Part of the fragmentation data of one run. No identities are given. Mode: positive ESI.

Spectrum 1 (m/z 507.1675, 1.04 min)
>25%: 136.0614, 298.0964. 5-25%: 110.0711, 210.0791, 299.0993, 137.0638. <5%: 86.0958, 227.1131, 145.0315, 163.0416.

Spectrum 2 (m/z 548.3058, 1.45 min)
>25%: 288.1916, 86.0962. 5-25%: 171.1120, 175.1077, 289.1939. <5%: 129.1016, 118.0859, 291.1444, 70.0645, 143.1169.

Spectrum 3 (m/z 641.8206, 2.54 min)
>25%: 641.8198, 314.1712, 217.1181. 5-25%: 269.1067, 363.1767, 70.0647, 235.1191, 397.1637, 380.1747, 315.1766. <5%: 183.1488, 266.1224, 110.0712, 244.1294.

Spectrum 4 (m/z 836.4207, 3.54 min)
>25%: 576.3502, 577.3540, 326.2075, 251.1505. 5-25%: 211.1445, 594.3240, 229.1553, 365.2191, 223.1553, 461.2888, 611.2423, 327.2101, 500.2110, 578.3551, 183.1486, 337.2242, 483.1826, 369.1414. <5%: 252.1517, 110.0708, 609.3405, 243.1084.

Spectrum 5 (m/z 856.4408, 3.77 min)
>25%: 284.1242, 856.4410, 397.2086, 369.2134. 5-25%: 186.1237, 643.3304, 496.2773, 155.0814, 285.1272, 398.2114, 256.1292, 214.1185, 468.2821, 300.1561, 247.1294. <5%: 370.2177, 644.3316, 213.1599, 70.0650, 243.1348, 399.2220, 497.2794.

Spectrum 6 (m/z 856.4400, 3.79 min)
>25%: 284.1245, 856.4404, 397.2087, 369.2140. 5-25%: 186.1236, 643.3306, 155.0815, 285.1278, 496.2774, 398.2120, 256.1297, 214.1188, 468.2833, 247.1293, 300.1567. <5%: 370.2166, 70.0647, 644.3317, 213.1603, 399.2216, 243.1342, 497.2802.

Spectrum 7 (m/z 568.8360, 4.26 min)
>25%: 230.1132, 568.8368. 5-25%: 226.1185, 70.0649, 468.2453, 231.1161, 339.2028, 213.0869, 129.1021. <5%: 133.0605, 228.1704, 329.1813, 469.2486, 86.0962, 198.1237, 243.1357.

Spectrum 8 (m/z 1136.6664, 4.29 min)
>25%: 1136.6671. 5-25%: 907.5606, 680.3985, 468.2461, 908.5626, 581.3301. <5%: 339.2036, 808.4921, 681.4022, 226.1190, 582.3334, 909.5029, 695.4089, 909.5651, 879.5656, 809.4957, 566.3668, 453.2825, 230.1141, 469.2477, 910.5079, 1119.6455.

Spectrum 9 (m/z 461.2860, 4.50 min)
>25%: 110.0712, 251.1505, 461.2873, 223.1556, 178.1340. 5-25%: 433.2926, 138.0663, 252.1533, 70.0649, 206.1286. <5%: 224.1584, 111.0738, 183.1495, 86.0964, 179.1374.

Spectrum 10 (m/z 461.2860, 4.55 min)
>25%: 110.0711, 251.1503, 461.2867, 223.1552, 178.1339. 5-25%: 70.0648, 138.0660, 111.0743, 433.2924, 252.1540. <5%: 206.1292, 86.0967, 224.1587, 183.1490, 83.0606.

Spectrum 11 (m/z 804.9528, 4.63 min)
>25%: 229.1549, 530.2973. 5-25%: 531.3007, 155.0816, 230.1582, 302.1505, 376.2242, 308.1975. <5%: 127.0866, 532.3055, 70.0649, 638.3512, 399.2040, 228.1347.

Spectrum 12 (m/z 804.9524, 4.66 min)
>25%: 229.1548, 530.2969, 531.3007. 5-25%: 155.0815, 230.1581, 302.1504, 376.2242, 308.1976. <5%: 532.3030, 127.0864, 638.3523, 70.0649, 120.0806, 409.2441.

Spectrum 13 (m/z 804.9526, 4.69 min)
>25%: 229.1544, 530.2968, 531.3000. 5-25%: 230.1577, 155.0812, 302.1495, 376.2227, 532.3030, 308.1971. <5%: 638.3506, 127.0866, 399.2031.

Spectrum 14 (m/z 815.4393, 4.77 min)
>25%: 229.1545, 530.2969, 244.1293. 5-25%: 531.3008, 155.0816, 230.1579, 594.3242, 365.2194, 302.1512, 376.2236, 230.1140, 245.1298, 337.2236, 263.1394, 440.2509, 70.0651. <5%: 127.0866, 532.3027, 217.1335, 360.1950.

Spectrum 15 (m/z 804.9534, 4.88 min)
>25%: 229.1550, 530.2984, 531.3013. 5-25%: 155.0816, 230.1586, 302.1507, 376.2241, 532.3041. <5%: 308.1977, 127.0866, 70.0648, 638.3524.

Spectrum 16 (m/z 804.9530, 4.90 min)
>25%: 229.1547, 530.2977. 5-25%: 531.3011, 155.0818, 230.1582, 302.1509, 376.2237, 127.0869, 308.1973. <5%: 532.3023, 70.0649, 638.3534, 120.0815, 399.2029.

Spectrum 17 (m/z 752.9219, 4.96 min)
>25%: 344.1822, 215.1392, 227.1031. 5-25%: 217.1344, 653.3619, 751.3710, 70.0650, 752.9224, 245.1294, 588.3037, 268.1671, 340.1630, 226.1194, 229.1549, 326.1719, 453.2468, 199.1075, 491.2504, 263.1395, 654.3646, 316.1856. <5%: 247.1297.

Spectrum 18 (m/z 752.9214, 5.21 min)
>25%: 215.1393, 653.3616, 752.9217, 340.1626. 5-25%: 654.3652, 453.2465, 226.1190, 70.0651, 316.1873, 216.1427, 638.3516, 425.2521, 360.1931, 173.1290, 230.1138, 341.1653, 308.1978, 409.2455, 454.2488, 545.2934. <5%: 537.3057, 357.1891.

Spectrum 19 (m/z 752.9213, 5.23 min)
>25%: 215.1393, 653.3621, 752.9221, 340.1623. 5-25%: 453.2469, 654.3649, 226.1193, 316.1870, 70.0651, 216.1428, 638.3521, 425.2519, 360.1924, 230.1135, 454.2495, 409.2440, 341.1661, 173.1288, 308.1967, 545.2948. <5%: 655.3671, 426.2404.

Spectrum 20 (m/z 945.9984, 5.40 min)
>25%: 790.4148, 791.4184, 440.2535, 383.2306. 5-25%: 594.3273, 365.2199, 792.4225, 229.1563, 684.3728, 384.2339, 441.2556, 286.1761, 337.2240, 245.1304, 595.3304, 838.4462, 530.3003, 217.1343, 360.1950, 261.1245, 230.1140. <5%: 685.3781.

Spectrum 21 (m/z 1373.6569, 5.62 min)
>25%: 1373.6605. 5-25%: 440.2509, 934.4168, 935.4194. <5%: 441.2524, 553.3364, 1145.5140, 229.1547, 916.4077, 936.4202, 1146.5142, 821.3357, 668.3640, 212.1040, 647.3016.

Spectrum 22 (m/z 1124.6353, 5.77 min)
>25%: 1124.6348, 926.4981, 583.3239. 5-25%: 927.5009, 781.4614, 455.2654, 584.3273, 344.1817, 342.1813, 782.4647, 472.2398, 928.5030. <5%: 653.4036, 454.2290, 682.3933, 472.2912, 555.3305, 456.2685, 486.2716, 585.3307, 199.1438, 654.4050.

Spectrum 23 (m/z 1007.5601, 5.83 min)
>25%: 889.4802, 383.2291, 890.4831. 5-25%: 627.3511, 384.2321, 926.4964, 891.4855, 229.1549, 628.3544, 927.4998, 781.4618, 245.1274, 583.3248, 1004.5195, 360.1916, 263.1390. <5%: 399.2018, 385.2332, 286.1784, 782.4645, 217.1329.

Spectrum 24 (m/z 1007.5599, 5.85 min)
>25%: 889.4805, 383.2292, 890.4838. 5-25%: 627.3506, 926.4970, 384.2324, 891.4865, 229.1551, 927.4981, 781.4644, 628.3553, 360.1918, 583.3249, 245.1288, 1004.5199. <5%: 263.1391, 1005.5199, 782.4612, 342.1826, 399.2064, 892.4893, 217.1340.

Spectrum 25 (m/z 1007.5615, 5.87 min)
>25%: 889.4811, 383.2298, 890.4849, 627.3513. 5-25%: 926.4991, 384.2332, 891.4868, 927.5015, 229.1553, 781.4612, 628.3538, 583.3259, 245.1290, 1004.5216, 360.1917, 782.4648. <5%: 1005.5223, 263.1417, 344.1845, 399.2043, 217.1335, 928.5066.

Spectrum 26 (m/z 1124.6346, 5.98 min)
>25%: 1124.6368, 583.3251, 926.5005, 781.4631, 927.5034. 5-25%: 584.3283, 455.2659, 782.4664, 344.1826, 342.1822, 472.2410, 653.4042, 682.3940, 928.5059, 454.2303, 555.3316. <5%: 472.2921, 486.2722, 585.3318, 456.2687, 654.4059, 199.1446.

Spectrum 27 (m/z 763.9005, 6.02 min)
>25%: 244.1296, 763.8993. 5-25%: 245.1312, 70.0650, 147.0766, 229.1544, 230.1139, 183.1496, 211.1441, 365.2207, 217.1344, 337.2245, 761.9496, 215.1398. <5%: 357.2140, 263.1406, 360.1918.

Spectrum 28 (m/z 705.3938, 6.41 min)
>25%: 230.1137, 705.3964. 5-25%: 70.0648, 231.1174, 310.2126, 183.1486, 213.0872, 211.1447, 244.1296, 337.2229, 365.2173. <5%: 229.1540, 360.1927, 245.1280, 409.2814, 133.0609, 155.0816, 197.1288.

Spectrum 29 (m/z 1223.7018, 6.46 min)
>25%: 1223.7030, 926.4963. 5-25%: 583.3251, 880.5278, 927.5010, 455.2657, 881.5320, 342.1815, 344.1818, 584.3278, 472.2402. <5%: 752.4722, 395.2641, 928.4995, 682.3924, 456.2708, 376.1880, 639.3870, 753.4733, 882.5332, 454.2284, 298.2140.

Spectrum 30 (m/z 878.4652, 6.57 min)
>25%: 245.1139, 878.4644. 5-25%: 876.0168, 875.5178, 215.1392, 876.5193, 230.1139, 246.1175, 70.0653, 229.1558, 233.0943, 875.4681, 355.1618. <5%: 217.1333, 101.0708, 86.0966, 261.0906, 148.0614, 244.1293, 583.3242, 668.4112.

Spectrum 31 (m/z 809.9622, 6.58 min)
>25%: 360.1920. 5-25%: 263.1395, 361.1955, 809.9601, 229.1549, 383.2300, 70.0651, 215.1397. <5%: 200.1400, 459.2611, 264.1425, 233.0963, 286.1772, 217.1342.

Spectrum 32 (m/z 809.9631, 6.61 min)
>25%: 360.1917. 5-25%: 361.1954, 263.1392, 809.9601, 229.1544, 383.2298. <5%: 70.0647, 459.2605, 200.1396, 215.1387, 264.1432.

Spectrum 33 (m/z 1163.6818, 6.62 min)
>25%: 1163.6807, 244.1292. 5-25%: 440.2503, 724.4388, 310.2128, 920.5591, 611.3568, 725.4425, 553.3358, 696.4440, 423.2972. <5%: 921.5632, 245.1305, 441.2544, 512.2877, 211.1444, 554.3375, 399.2035, 415.2352, 484.2947, 302.1501, 583.3596.

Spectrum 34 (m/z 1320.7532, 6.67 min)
>25%: 1320.7554. 5-25%: 926.4978, 927.4990, 977.5784. <5%: 583.3246, 395.2650, 978.5844, 296.1961, 492.3174, 455.2655, 849.5236, 928.5048, 584.3279, 1025.5693, 342.1793, 850.5271, 736.4379, 197.1292.

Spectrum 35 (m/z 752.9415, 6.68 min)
>25%: 360.1924, 263.1398. 5-25%: 361.1956, 752.9426, 70.0655, 229.1548, 211.1440, 230.1144, 244.1308, 264.1437. <5%: 86.0970, 72.0808, 459.2605, 183.1481, 362.1992, 120.0802, 116.0706, 233.1298.

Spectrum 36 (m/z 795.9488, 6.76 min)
>25%: 215.1385, 795.9465. 5-25%: 70.0647, 739.4122, 316.1867, 229.1540, 216.1432, 245.1139, 155.0819, 230.1122, 740.4146, 302.1509, 183.1493, 211.1449, 325.1861. <5%: 344.1807, 244.1297, 217.1333, 86.0961, 120.0803.

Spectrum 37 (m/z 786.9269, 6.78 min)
>25%: 230.1138, 229.1548, 786.9257. 5-25%: 211.1446, 70.0649, 310.2129, 365.2194, 231.1175, 337.2233, 785.4246, 183.1485, 572.3445, 473.2769, 213.0880, 263.1396, 235.1441, 230.1572. <5%: 784.9205, 594.3264, 735.4098, 360.1918, 573.3470.

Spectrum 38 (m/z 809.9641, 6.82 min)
>25%: 360.1922, 263.1396. 5-25%: 361.1953, 809.9626. <5%: 200.1398, 70.0648, 264.1427, 459.2605, 228.1339.

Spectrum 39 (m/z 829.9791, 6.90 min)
>25%: 245.1140, 829.9777. 5-25%: 827.4317, 246.1157, 70.0650, 828.4365, 583.3264, 229.1550, 310.2118, 244.1294, 325.1868, 424.2553. <5%: 86.0964, 230.1142, 409.2802, 213.1606, 101.0716, 169.1336, 226.1194.

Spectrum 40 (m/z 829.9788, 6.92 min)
>25%: 245.1135, 829.9787. 5-25%: 827.4315, 246.1170, 583.3239, 70.0650, 828.4333, 424.2556, 325.1866, 310.2130, 244.1301. <5%: 229.1543, 169.1350, 86.0966, 213.1598, 197.1289, 409.2831, 230.1149, 101.0713, 226.1180, 355.1620.

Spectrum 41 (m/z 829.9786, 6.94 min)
>25%: 245.1137, 829.9794. 5-25%: 827.4313, 246.1170, 828.4351, 70.0649, 424.2565, 325.1877, 583.3235, 229.1544, 310.2142. <5%: 86.0963, 226.1175, 169.1339, 197.1292, 213.1597, 101.0707.

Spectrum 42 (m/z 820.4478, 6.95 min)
>25%: 230.1139, 820.4475. 5-25%: 70.0651, 365.2193, 337.2241, 231.1174, 245.1157, 229.1547, 326.2082, 213.0869, 183.1490, 594.3251, 639.3873. <5%: 441.2498, 244.1301, 252.1357, 604.3127, 457.2073, 133.0604, 342.1809.

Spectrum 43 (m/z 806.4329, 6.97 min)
>25%: 230.1137, 806.4310. 5-25%: 70.0654, 231.1165, 611.3534, 183.1502, 213.0887, 337.2253, 155.0817, 245.1210, 594.3256, 211.1439, 365.2198. <5%: 229.1548, 360.1934, 133.0601, 302.1520, 774.4142.

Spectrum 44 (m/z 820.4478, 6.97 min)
>25%: 230.1136, 820.4460. 5-25%: 70.0651, 365.2197, 337.2238, 231.1168, 326.2069, 245.1167, 229.1554, 639.3868, 793.4236, 213.0867, 457.2084, 183.1510. <5%: 441.2505, 594.3229, 155.0815.

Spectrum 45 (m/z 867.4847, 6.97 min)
>25%: 244.1294, 867.4825. 5-25%: 245.1319, 147.0766, 440.2519, 70.0650. <5%: 360.1932, 229.1548, 263.1396, 227.1029, 332.1445, 230.1132.

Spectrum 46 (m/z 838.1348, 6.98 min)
>25%: 245.1136, 838.1351. 5-25%: 246.1176, 583.3243, 653.3612, 70.0654, 827.4310, 453.2470, 340.1623, 455.2658, 342.1808. <5%: 229.1551, 226.1193, 828.4304, 86.0964, 584.3287, 654.3641, 101.0720.

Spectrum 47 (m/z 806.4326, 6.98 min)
>25%: 230.1141, 806.4315. 5-25%: 70.0652, 231.1167, 611.3578, 337.2230, 594.3250, 213.0876, 365.2196, 155.0818. <5%: 183.1493, 211.1445, 229.1555.

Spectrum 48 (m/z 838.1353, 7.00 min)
>25%: 245.1138, 838.1349. 5-25%: 246.1173, 583.3251, 653.3630, 70.0651, 453.2471, 340.1626, 827.4305, 342.1815. <5%: 226.1196, 455.2666, 86.0962, 584.3267, 230.1146, 654.3672, 296.1983, 101.0710.

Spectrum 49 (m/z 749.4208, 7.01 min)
>25%: 229.1547. 5-25%: 749.4207, 70.0653, 230.1587, 245.1149. <5%: 136.0762, 244.1287, 86.0960.

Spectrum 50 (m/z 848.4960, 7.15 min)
>25%: 848.4930, 229.1548. 5-25%: 245.1138, 749.4265, 846.4737, 749.9263, 70.0651, 845.7926, 171.1491, 845.4597, 199.1438, 635.3506, 230.1585, 439.2908, 246.1178, 845.9728, 635.8535. <5%: 750.4259, 530.2856, 473.7438, 846.1306, 211.1447.

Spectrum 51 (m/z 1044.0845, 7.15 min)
>25%: 245.1133, 1044.0802. 5-25%: 827.4289, 583.3232, 246.1164, 828.4321, 373.1728, 455.2662, 1042.5750, 584.3260. <5%: 342.1818, 1041.5723, 355.1635, 344.1825, 229.1559, 230.1129.

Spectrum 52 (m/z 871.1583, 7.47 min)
>25%: 344.1825, 871.1575, 227.1030. 5-25%: 345.1854, 653.3627, 583.3258, 70.0653, 199.1082, 453.2463, 342.1812, 455.2653, 340.1625, 229.1184, 226.1190, 229.1552, 245.1149, 843.4850, 197.1288, 654.3669, 247.1290, 296.1979, 326.1733.

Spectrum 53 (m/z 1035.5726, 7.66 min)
>25%: 245.1134, 1035.5696. 5-25%: 827.4283, 583.3235, 1032.6067, 246.1164, 828.4350, 229.1549, 930.0168, 409.2460, 638.3499, 344.1823, 584.3282, 373.1726, 930.5188, 342.1812. <5%: 70.0652, 848.4510, 455.2637, 308.1964, 926.4986, 537.3044.

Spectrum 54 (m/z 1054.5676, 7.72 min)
>25%: 245.1133, 1054.5642. 5-25%: 583.3251, 827.4280, 246.1166, 70.0647, 344.1789. <5%: 455.2661.

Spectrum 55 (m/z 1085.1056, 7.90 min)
>25%: 1085.1029, 344.1818. 5-25%: 926.4957, 227.1021, 345.1853, 1083.5498, 583.3237, 927.4984, 1032.6063, 638.3506, 409.2446, 980.0492, 1033.6091. <5%: 245.1127, 584.3290, 848.4493.

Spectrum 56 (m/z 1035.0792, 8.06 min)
>25%: 1035.0763. 5-25%: 296.1973, 197.1288, 583.3247, 341.1443.

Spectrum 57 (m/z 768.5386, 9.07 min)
>25%: 376.2596, 398.2410, 393.2858. 5-25%: 377.2625, 394.2883. <5%: 582.8566, 395.2326.

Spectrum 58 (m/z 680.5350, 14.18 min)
>25%: 353.2663, 350.2575, 515.3944. 5-25%: 515.8965, 350.7604, 354.2697, 231.1433, 516.3993. <5%: 351.2611.

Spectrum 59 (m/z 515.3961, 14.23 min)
>25%: 350.2573, 350.7591, 231.1426, 515.3938, 112.0278. 5-25%: 223.0487, 387.2421, 295.1941, 131.0011, 313.2044, 351.2604, 331.2165, 85.1011. <5%: 95.0855, 313.2739, 240.1492, 388.2438.

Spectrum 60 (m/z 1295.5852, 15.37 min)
>25%: 659.2853, 1295.5844, 660.2892, 977.9374, 977.4330. 5-25%: 978.4368, 637.3041, 975.4541, 661.2938, 974.9514, 638.3094, 978.9386, 974.4243.

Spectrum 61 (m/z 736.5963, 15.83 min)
>25%: 381.2975, 378.2893. 5-25%: 382.3011, 557.4423, 378.7906, 557.9440. <5%: 558.4448, 245.1590, 379.2923.

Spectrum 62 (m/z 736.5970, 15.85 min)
>25%: 381.2975, 378.2893. 5-25%: 382.3008, 557.4416, 378.7911, 557.9434. <5%: 558.4457, 379.2918, 245.1586.

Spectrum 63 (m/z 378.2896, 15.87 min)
>25%: 378.2878, 131.0015, 341.3044. 5-25%: 267.2675, 112.0285, 323.2272, 341.2350, 245.1578, 359.2457, 95.0850.

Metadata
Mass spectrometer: impact
Preparation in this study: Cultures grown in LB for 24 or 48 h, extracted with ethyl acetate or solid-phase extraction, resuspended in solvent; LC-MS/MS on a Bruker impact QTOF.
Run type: medium control
Time: 24 h
Extract: solid-phase extraction
Medium: LB
Study: Burkholderia trimethoprim LB
